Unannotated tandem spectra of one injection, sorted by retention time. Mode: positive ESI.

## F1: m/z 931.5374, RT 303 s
         M/Z    intensity
     931.528          215
     929.737           65
     627.534           45
     485.204           46
     465.234           27
     305.000           33
     287.993           52
     286.990         1000
     268.979           66
     142.948           29
     124.938           71
      95.086           37
      81.070           40
      67.055           40

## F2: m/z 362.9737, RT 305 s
         M/Z    intensity
     362.973          168
     361.365           23
     360.977          439
     254.986           31
     231.970          102
     118.049          140
     117.057           98
     116.053         1000
      90.018           78
      89.025           37
      88.022          672
      72.081           67
      61.987           32
      59.991          219

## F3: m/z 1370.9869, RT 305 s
         M/Z    intensity
     708.510          188
     665.459           91
     664.456          443
     663.453         1000
     608.394          108
     607.390          272
     551.328          120
     496.268          237
     495.265          771
     440.206          119
     439.202          445
     383.140          258
     328.081          100
     327.077          611

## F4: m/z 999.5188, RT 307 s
         M/Z    intensity
     997.731           82
     933.538           78
     932.530          240
     931.527          539
     485.203           48
     465.236           41
     308.971           80
     287.994           51
     286.990         1000
     268.979           68
     164.930           42
     124.937           76
      81.070           40
      74.097           46

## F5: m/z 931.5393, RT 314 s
         M/Z    intensity
     931.529          219
     929.740          134
     627.533           40
     485.202           42
     465.234           28
     305.000           29
     287.993           56
     286.990         1000
     268.979           57
     142.948           34
     124.938           69
      95.086           47
      81.070           55
      67.055           49

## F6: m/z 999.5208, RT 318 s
         M/Z    intensity
     934.531           25
     933.538          100
     932.530          224
     931.527          410
     485.203           41
     308.972           56
     305.000           38
     287.993           57
     286.990         1000
     268.979           54
     164.930           53
     142.948           24
     124.937           69
      74.097           40

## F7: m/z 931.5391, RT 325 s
         M/Z    intensity
     931.528          235
     929.740          112
     627.535           24
     485.204           38
     465.234           26
     305.000           28
     287.993           51
     286.990         1000
     268.979           56
     142.948           33
     124.937           66
      95.086           28
      81.070           38
      67.054           37

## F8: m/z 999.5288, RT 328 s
         M/Z    intensity
     933.537           93
     932.530          214
     931.527          453
     485.203           50
     465.234           32
     308.972           73
     305.001           26
     287.993           49
     286.990         1000
     268.979           71
     164.930           65
     142.948           32
     124.938           69
      74.097           28

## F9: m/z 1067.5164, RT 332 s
         M/Z    intensity
     933.536          111
     932.530          264
     931.527          600
     376.959          220
     308.971          188
     293.303           53
     292.299          250
     290.961           84
     287.993           53
     286.990         1000
     268.979           65
     164.930          162
     124.937           86
      82.066           58

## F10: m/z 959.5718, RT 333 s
         M/Z    intensity
     957.762           89
     957.537           21
     328.017           25
     304.999           30
     287.994           78
     286.990         1000
     283.018           23
     268.979           50
     142.948           34
     124.938           81
      95.085           25
      81.070           31
      74.097          223
      67.055           35

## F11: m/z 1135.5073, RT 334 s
         M/Z    intensity
     933.537          107
     932.530          238
     931.527          547
     485.204           49
     444.946          399
     376.959          329
     308.972          406
     305.000           38
     290.961          169
     287.993           51
     286.990         1000
     268.979           67
     164.930          288
     124.938           79

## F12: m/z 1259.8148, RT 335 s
         M/Z    intensity
    1215.801           21
     970.706          150
     969.701          503
     968.698         1000
     807.650           73
     806.646          156
     365.104           61
     347.094           59
     308.972           29
     286.990           60
     164.930           27

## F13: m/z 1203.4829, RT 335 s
         M/Z    intensity
     933.538           88
     932.530          217
     931.527          520
     512.934          276
     485.203           44
     444.946          410
     376.959          333
     308.971          481
     290.961          214
     287.993           54
     286.990         1000
     268.979           69
     164.930          356
     124.937           70

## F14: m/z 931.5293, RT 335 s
         M/Z    intensity
     931.527          233
     485.204           39
     465.236           27
     305.000           31
     287.993           54
     286.990         1000
     268.979           58
     142.948           30
     124.938           62

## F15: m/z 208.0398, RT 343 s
         M/Z    intensity
     184.002           29
     167.013           42
     165.991           55
     156.991           41
     143.997           83
     133.975           27
     125.986          282
     118.968           20
     117.960          145
     116.972           63
     115.964          397
     113.964           22
     102.970           50
      84.960         1000

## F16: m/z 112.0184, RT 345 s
         M/Z    intensity
     110.020           70
      98.008           30
      97.010          109
      91.001           99
      90.948           21
      89.002          213
      88.005          484
      87.004         1000
      81.996           24
      79.997           30
      78.999           86
      77.999          522
      72.938           77

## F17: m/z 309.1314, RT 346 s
         M/Z    intensity
     309.130         1000
     269.920           66
     268.061           59
     264.878          145
     246.905          152
     246.866           96
     244.872           73
     190.915           84
     172.905          167
     121.028           56
     113.964           77
      90.977           60
      84.960          652
      76.022           54

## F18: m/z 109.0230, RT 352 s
         M/Z    intensity
      96.010           42
      90.948           23
      88.005           48
      87.004         1000
      86.007           57
      77.999          563
      77.002           25
      72.938           36

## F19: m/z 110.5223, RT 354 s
         M/Z    intensity
      97.010           23
      96.010           40
      90.948           29
      89.002           55
      88.005          106
      87.004         1000
      86.007           56
      78.999           22
      77.999          570
      77.002           22
      72.938           29

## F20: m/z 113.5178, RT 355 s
         M/Z    intensity
     103.956           42
      98.008          122
      92.000          205
      91.001          366
      90.948          130
      90.001          162
      89.002          798
      88.005           38
      82.995          148
      81.996          267
      79.997          117
      72.938         1000
      71.000           40
      69.070           42

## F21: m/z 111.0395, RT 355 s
         M/Z    intensity
      99.014           20
      96.010           50
      90.948           24
      89.002           49
      88.005          122
      87.004         1000
      79.000           23
      77.999          495
      72.938           28

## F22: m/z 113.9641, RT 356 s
         M/Z    intensity
     113.964          244
     103.956           49
      98.007           41
      92.999          123
      92.000          172
      91.001          370
      90.948          158
      90.001          116
      89.002          414
      83.994           48
      82.995          117
      81.996          238
      73.938           41
      72.938         1000

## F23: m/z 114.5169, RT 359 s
         M/Z    intensity
     105.954           24
     103.956           64
      99.006           23
      92.999           87
      92.000          131
      91.001          146
      90.948          145
      90.001           78
      82.995           83
      81.996          103
      74.938           24
      72.938         1000
      69.070           51
      62.930           28

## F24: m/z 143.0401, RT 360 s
         M/Z    intensity
     131.962           36
     121.966         1000
     103.956          208
      62.930          313

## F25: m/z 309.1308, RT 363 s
         M/Z    intensity
     309.130         1000
     262.882          125
     246.904          353
     244.870          124
     228.895          108
     190.915          148
     172.905          241
     123.964          353
     121.966          138
     113.964          145
      84.960          733
      64.928          298
      62.930          159
      59.931          132

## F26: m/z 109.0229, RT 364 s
         M/Z    intensity
      96.010           57
      90.948           28
      87.004         1000
      86.007           59
      77.999          565
      77.002           28
      72.938           32

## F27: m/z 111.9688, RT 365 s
         M/Z    intensity
      97.010           69
      96.010           26
      90.948           31
      90.008           24
      89.002           89
      88.005          262
      87.004         1000
      78.999           25
      77.999          503
      72.938          243

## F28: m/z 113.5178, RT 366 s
         M/Z    intensity
     103.956           41
      98.008           65
      92.000           26
      91.001           68
      90.948          156
      90.001           64
      89.002          339
      81.996           22
      72.938         1000
      70.942           43
      62.930           21

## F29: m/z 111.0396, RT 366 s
         M/Z    intensity
      97.010           23
      96.010           32
      90.948           22
      89.002           34
      88.005          105
      87.004         1000
      77.999          497
      72.938           25

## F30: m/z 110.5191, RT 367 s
         M/Z    intensity
      96.010           48
      90.948           29
      89.002           24
      88.005           86
      87.004         1000
      86.007           63
      77.999          502
      72.938           33
      68.994           20

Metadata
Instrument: Q Exactive Plus
Run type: standard
Method: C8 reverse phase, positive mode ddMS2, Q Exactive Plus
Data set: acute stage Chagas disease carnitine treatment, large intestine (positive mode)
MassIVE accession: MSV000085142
